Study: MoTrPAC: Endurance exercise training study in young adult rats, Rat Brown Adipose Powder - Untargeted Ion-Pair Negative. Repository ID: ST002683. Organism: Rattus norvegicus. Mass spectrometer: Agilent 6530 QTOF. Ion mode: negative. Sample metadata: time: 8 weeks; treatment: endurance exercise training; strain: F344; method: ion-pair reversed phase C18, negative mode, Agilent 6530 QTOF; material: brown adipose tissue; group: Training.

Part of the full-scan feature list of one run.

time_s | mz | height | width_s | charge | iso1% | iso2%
57 | 116.929 | 1.9e4 | 28 | - | - | -
63 | 141.022 | 3.9e5 | 7 | - | - | -
63 | 585.000 | 3.5e4 | 9 | - | - | -
63 | 740.995 | 2.0e4 | 8 | - | - | -
63 | 405.014 | 1.6e4 | 10 | - | - | -
65 | 680.980 | 1.8e5 | 7 | 1 | 16 | 23
65 | 762.990 | 1.1e5 | 8 | - | - | -
65 | 860.970 | 9.7e4 | 8 | - | - | -
65 | 958.948 | 7.8e4 | 9 | - | - | -
65 | 980.054 | 7.0e4 | 5 | 1 | 24 | -
65 | 862.967 | 3.5e4 | 6 | 1 | 24 | -
65 | 1140.936 | 2.1e4 | 6 | 1 | 30 | 23
65 | 1124.957 | 1.4e4 | 7 | - | - | -
67 | 778.961 | 1.6e5 | 7 | - | - | -
67 | 794.937 | 1.4e5 | 9 | - | - | -
67 | 876.941 | 1.1e5 | 10 | - | - | -
67 | 156.997 | 8.4e4 | 7 | 1 | 4 | 9
67 | 59.016 | 7.4e4 | 9 | - | - | -
67 | 698.955 | 6.3e4 | 9 | - | - | -
67 | 1072.902 | 5.1e4 | 7 | 1 | 36 | 61
67 | 728.904 | 4.6e4 | 7 | - | - | -
67 | 976.921 | 4.1e4 | 7 | 1 | 27 | 23
67 | 518.970 | 4.0e4 | 8 | - | - | -
67 | 812.911 | 3.9e4 | 6 | 1 | 20 | 24
67 | 1154.910 | 3.9e4 | 6 | - | - | -
67 | 960.946 | 3.5e4 | 9 | 1 | 23 | 21
67 | 1122.960 | 3.0e4 | 6 | - | - | -
67 | 1058.927 | 3.0e4 | 7 | 1 | 29 | 25
67 | 992.896 | 2.8e4 | 7 | - | - | -
67 | 1088.878 | 2.8e4 | 7 | - | - | -
67 | 534.944 | 2.8e4 | 6 | - | - | -
67 | 450.938 | 2.7e4 | 7 | - | - | -
67 | 1170.884 | 2.6e4 | 7 | 1 | 37 | -
67 | 713.935 | 2.4e4 | 6 | - | - | -
67 | 730.903 | 2.3e4 | 7 | - | - | -
67 | 1156.911 | 2.3e4 | 7 | - | - | -
67 | 826.886 | 2.3e4 | 7 | - | - | -
67 | 975.926 | 2.3e4 | 7 | - | - | -
67 | 910.892 | 2.3e4 | 6 | - | - | -
67 | 419.992 | 2.2e4 | 7 | - | - | -
67 | 1057.933 | 2.1e4 | 7 | - | - | -
67 | 1006.873 | 2.0e4 | 7 | - | - | -
67 | 548.918 | 1.9e4 | 7 | - | - | -
67 | 142.026 | 1.9e4 | 7 | - | - | -
67 | 893.922 | 1.9e4 | 6 | - | - | -
67 | 1090.885 | 1.8e4 | 5 | - | - | -
67 | 1041.955 | 1.8e4 | 7 | - | - | -
67 | 338.981 | 1.7e4 | 7 | - | - | -
67 | 1139.937 | 1.6e4 | 7 | - | - | -
67 | 811.915 | 1.6e4 | 6 | - | - | -
67 | 435.967 | 1.5e4 | 7 | - | - | -
67 | 323.008 | 1.5e4 | 7 | - | - | -
67 | 828.886 | 1.5e4 | 7 | - | - | -
67 | 646.900 | 1.4e4 | 6 | - | - | -
67 | 1186.863 | 1.4e4 | 5 | - | - | -
68 | 861.086 | 1.6e4 | 6 | - | - | -
68 | 681.099 | 1.6e4 | 6 | - | - | -
72 | 146.082 | 4.3e4 | 3 | - | - | -
72 | 980.018 | 3.0e4 | 6 | - | - | -
73 | 179.056 | 4.7e4 | 4 | 1 | 10 | -
73 | 104.036 | 3.1e4 | 3 | - | - | -
73 | 316.117 | 2.9e4 | 4 | - | - | -
73 | 239.077 | 1.8e4 | 3 | - | - | -
73 | 131.046 | 1.5e4 | 3 | - | - | -
74 | 410.128 | 1.6e5 | 3 | 1 | 15 | 11
74 | 145.062 | 8.8e4 | 4 | - | - | -
74 | 285.113 | 4.7e4 | 4 | - | - | -
74 | 214.049 | 1.5e4 | 4 | - | - | -
75 | 381.110 | 8.5e4 | 4 | 1 | 12 | 7
75 | 660.157 | 7.0e4 | 4 | 1 | 23 | -
75 | 785.172 | 5.1e4 | 3 | 1 | 27 | -
75 | 910.186 | 4.6e4 | 3 | 1 | 30 | -
75 | 1035.201 | 4.1e4 | 3 | - | - | -
75 | 1160.214 | 3.8e4 | 3 | 1 | 40 | -
75 | 792.245 | 1.9e4 | 3 | - | - | -
75 | 506.124 | 1.8e4 | 4 | - | - | -
75 | 1037.198 | 1.6e4 | 3 | - | - | -
76 | 499.052 | 2.4e5 | 5 | 1 | 14 | 20
76 | 874.095 | 2.1e5 | 4 | 1 | 27 | 37
76 | 749.081 | 1.9e5 | 4 | 1 | 20 | 30
76 | 624.066 | 1.5e5 | 4 | 1 | 19 | 25
76 | 999.110 | 1.4e5 | 4 | 1 | 31 | 45
76 | 1124.124 | 1.2e5 | 4 | 1 | 38 | 52
76 | 881.163 | 3.5e4 | 5 | - | - | -
76 | 1006.179 | 3.0e4 | 4 | - | - | -
76 | 111.948 | 2.2e4 | 8 | - | - | -
76 | 866.158 | 1.7e4 | 4 | 1 | 25 | -
76 | 1133.195 | 1.6e4 | 4 | - | - | -
76 | 741.144 | 1.5e4 | 4 | - | - | -
77 | 124.008 | 5.0e5 | 8 | 1 | 4 | 5
77 | 249.023 | 2.9e5 | 6 | 1 | 7 | 10
77 | 880.149 | 8.3e4 | 3 | - | - | -
77 | 1005.164 | 5.1e4 | 4 | - | - | -
77 | 1130.177 | 4.1e4 | 4 | 1 | 91 | -
77 | 374.037 | 2.1e4 | 6 | 1 | 12 | 17
77 | 616.130 | 1.4e4 | 5 | 1 | 24 | -
77 | 1137.245 | 1.3e4 | 3 | - | - | -
78 | 630.121 | 1.5e5 | 4 | - | - | -
78 | 505.107 | 1.2e5 | 5 | - | - | -
78 | 755.135 | 7.9e4 | 4 | - | - | -
